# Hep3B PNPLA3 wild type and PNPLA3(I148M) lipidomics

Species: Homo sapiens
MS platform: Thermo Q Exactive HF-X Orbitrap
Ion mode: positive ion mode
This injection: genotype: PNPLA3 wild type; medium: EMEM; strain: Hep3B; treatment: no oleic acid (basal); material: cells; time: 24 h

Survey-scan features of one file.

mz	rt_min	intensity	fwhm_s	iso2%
825.7730	21.33	1.5e6	15	-
287.2727	21.33	1.2e6	4	-
367.3356	21.33	9.2e5	7	-
1295.1441	21.33	7.5e5	4	-
203.1792	21.33	7.0e5	4	-
746.6584	21.35	3.6e6	14	-
383.3668	21.35	1.8e6	5	-
744.6652	21.35	1.4e6	4	-
669.6250	21.35	1.0e6	23	-
726.6902	21.35	1.0e6	19	-
949.8177	21.35	9.1e5	6	-
537.5352	21.35	8.8e5	225	-
987.8328	21.35	8.2e5	4	-
403.2323	21.35	6.0e5	6	-
887.7458	21.36	1.6e6	3	-
645.5814	21.36	1.1e6	4	-
954.8477	21.36	9.5e5	5	-
955.8520	21.36	9.4e5	4	-
723.6010	21.38	5.8e6	79	-
890.8165	21.38	3.0e6	5	-
974.8729	21.38	2.7e6	5	24
939.7772	21.38	2.1e6	5	-
935.8028	21.38	1.7e6	6	-
383.3300	21.38	1.4e6	5	-
1032.8940	21.38	1.4e6	5	-
1027.9110	21.38	1.3e6	39	-
713.6550	21.38	1.1e6	223	-
1367.2338	21.38	8.9e5	5	73
760.5820	21.38	8.9e5	30	-
1755.6209	21.38	6.9e5	5	-
927.0470	21.38	6.8e5	5	-
951.7761	21.38	6.4e5	5	-
815.7004	21.38	4.7e5	13	-
1006.8791	21.39	4.4e6	4	-
862.8210	21.39	3.2e6	4	-
961.8171	21.39	1.6e6	7	-
851.7880	21.39	9.2e5	26	-
617.5499	21.39	9.2e5	5	-
1000.8961	21.39	9.1e5	11	-
504.0407	21.39	7.0e5	24	-
1819.6638	21.39	6.1e5	4	-
1394.2527	21.39	5.8e5	4	-
619.5654	21.41	4.4e6	6	9
864.7979	21.41	2.9e6	4	-
942.8482	21.41	1.3e6	5	-
1793.6457	21.41	1.2e6	4	87
739.5741	21.41	8.2e5	8	-
589.5550	21.41	5.4e5	4	-
1542.4213	21.41	5.2e5	5	-
913.7617	21.42	5.4e6	5	26
1767.6303	21.42	2.4e6	4	79
900.6897	21.42	9.6e5	4	-
211.1326	21.42	6.9e5	24	-
886.0713	21.42	5.4e5	4	-
591.5342	21.44	3.3e6	6	-
563.5387	21.44	1.8e6	5	-
935.8824	21.44	1.4e6	4	-
584.4727	21.44	1.1e6	43	-
234.0970	21.44	9.4e5	21	-
223.2040	21.44	5.6e5	6	-
836.8054	21.45	3.1e6	5	-
1034.9103	21.45	2.5e6	10	34
271.1513	21.45	1.1e6	20	-
1013.8486	21.45	4.9e5	7	-
1330.2212	21.45	4.7e5	6	-
922.8418	21.47	5.1e6	4	18
970.8792	21.47	2.8e6	13	-
1741.6174	21.47	1.6e6	4	76
563.5035	21.47	6.8e5	4	-
593.5498	21.48	5.5e6	6	12
565.5184	21.48	3.7e6	5	-
887.7463	21.48	3.2e6	4	29
1265.1881	21.48	1.5e6	4	-
282.2789	21.48	1.2e6	224	-
756.6649	21.48	8.2e5	5	-
902.8166	21.48	8.0e5	15	-
859.4032	21.48	5.7e5	4	-
1505.4077	21.48	5.0e5	4	-
381.3512	21.48	4.7e5	5	-
1291.2026	21.49	5.7e6	4	59
654.6182	21.49	3.4e6	4	-
980.8637	21.49	2.4e6	5	-
810.7907	21.49	9.6e5	5	-
1317.2155	21.49	6.9e5	5	-
1297.1616	21.49	5.6e5	4	-
758.6751	21.49	4.9e5	7	-
1593.4485	21.51	1.5e6	5	72
1387.2085	21.51	1.2e6	3	-
540.4471	21.51	1.1e6	224	-
996.8935	21.51	1.0e6	13	33
256.2632	21.51	8.8e5	19	-
725.6080	21.51	8.1e5	50	-
665.4591	21.51	5.6e5	13	-
765.5937	21.53	3.1e6	5	21
727.6383	21.53	2.3e6	5	-
243.2107	21.53	1.5e6	5	-
215.1793	21.53	1.2e6	7	-
632.6339	21.53	1.1e6	5	-
679.6335	21.53	8.3e5	26	-
203.1793	21.53	8.3e5	4	-
229.1950	21.53	8.2e5	4	-
201.1636	21.53	7.6e5	4	-
681.4827	21.53	7.0e5	20	-
217.1950	21.53	5.5e5	9	-
1476.2453	21.54	1.8e6	4	74
1685.5109	21.54	1.5e6	6	94
800.6900	21.54	1.4e6	5	-
257.2262	21.54	1.4e6	5	-
287.2730	21.54	1.3e6	6	-
247.2416	21.54	1.1e6	4	-
259.2419	21.54	1.1e6	5	-
786.7110	21.54	8.1e5	4	-
1407.2642	21.54	6.7e5	5	-
273.2574	21.54	5.8e5	5	-
963.8343	21.56	3.6e6	5	-
979.8088	21.56	1.4e6	5	26
1014.9044	21.56	1.3e6	6	-
420.3182	21.56	8.5e5	20	-
703.6540	21.56	8.4e5	27	-
688.6342	21.56	7.8e5	23	-
527.4345	21.56	6.6e5	18	-
1659.4950	21.57	4.4e6	4	80
659.5969	21.57	4.4e6	5	24
1355.2324	21.57	1.3e6	4	-
1665.4542	21.57	9.6e5	4	-
1498.3132	21.57	7.7e5	4	-
226.9513	21.57	5.0e5	18	-
330.2634	21.57	4.8e5	18	-
770.6802	21.58	6.1e6	4	36
953.7927	21.58	5.8e6	5	27
1847.6930	21.58	3.9e6	4	85
974.9102	21.58	2.2e6	6	-
631.5653	21.58	2.1e6	4	-
1633.4784	21.58	1.5e6	4	-
707.6056	21.58	1.2e6	37	-
556.4418	21.58	1.2e6	28	-
639.5815	21.58	8.7e5	27	-
1853.6505	21.58	6.9e5	4	-
233.4624	21.58	6.0e5	5	-
666.6575	21.60	2.2e6	28	-
704.6303	21.60	1.5e6	27	-
658.5959	21.60	1.5e6	225	-
603.5344	21.60	1.2e6	9	-
1873.7084	21.60	1.1e6	6	93
924.5860	21.60	1.1e6	6	-
941.2522	21.60	1.0e6	5	-
549.4869	21.60	9.9e5	11	-
644.4942	21.60	9.1e5	221	-
233.2114	21.60	8.9e5	6	-
246.1010	21.60	8.8e5	26	-
637.6231	21.60	7.5e5	24	-
233.2181	21.60	5.8e5	6	-
246.2425	21.60	5.7e5	21	-
663.6392	21.61	8.7e5	24	-
290.2685	21.61	8.7e5	23	-
1828.6402	21.61	8.2e5	4	-
956.8635	21.63	4.5e6	5	-
914.8894	21.63	2.0e6	6	-
352.2455	21.63	8.2e5	34	-
468.3889	21.63	6.9e5	23	-
948.8938	21.64	4.5e6	6	19
1800.6162	21.64	1.8e6	4	-
700.6064	21.64	1.4e6	29	-
226.7076	21.64	1.3e6	6	-
226.7142	21.64	1.1e6	7	-
1018.9741	21.64	9.9e5	4	-
512.3004	21.64	9.0e5	25	-
701.5823	21.64	8.0e5	7	-
746.5627	21.64	7.4e5	23	-
226.9649	21.64	7.2e5	4	-
727.6704	21.64	5.7e5	12	-
577.5184	21.66	6.3e6	5	-
898.9111	21.66	3.4e6	5	-
899.9036	21.66	2.3e6	4	-
915.9042	21.66	2.2e6	5	-
877.8045	21.66	6.3e5	24	-
665.5978	21.67	4.0e6	57	-
1775.6062	21.67	2.8e6	4	-
218.2113	21.67	9.3e5	14	-
686.6570	21.67	7.8e5	18	-
546.2845	21.67	7.8e5	25	-
408.3680	21.67	7.5e5	23	-
231.0931	21.67	4.8e5	14	-
922.8745	21.69	4.3e6	4	-
1010.9104	21.69	3.6e6	6	26
873.2346	21.69	3.2e6	4	-
888.5291	21.69	3.1e6	4	-
874.2257	21.69	1.8e6	4	-
889.5434	21.69	1.8e6	4	-
220.2037	21.69	1.2e6	4	-
220.2102	21.69	1.0e6	4	-
220.4549	21.69	6.8e5	4	-
667.6615	21.69	6.4e5	23	-
551.5028	21.70	5.9e6	5	-
394.3523	21.70	9.2e5	40	-
1338.2688	21.72	4.0e6	4	47
758.6812	21.72	2.5e6	5	-
383.3667	21.72	2.4e6	4	-
759.6724	21.72	2.0e6	225	-
438.3785	21.72	1.1e6	30	-
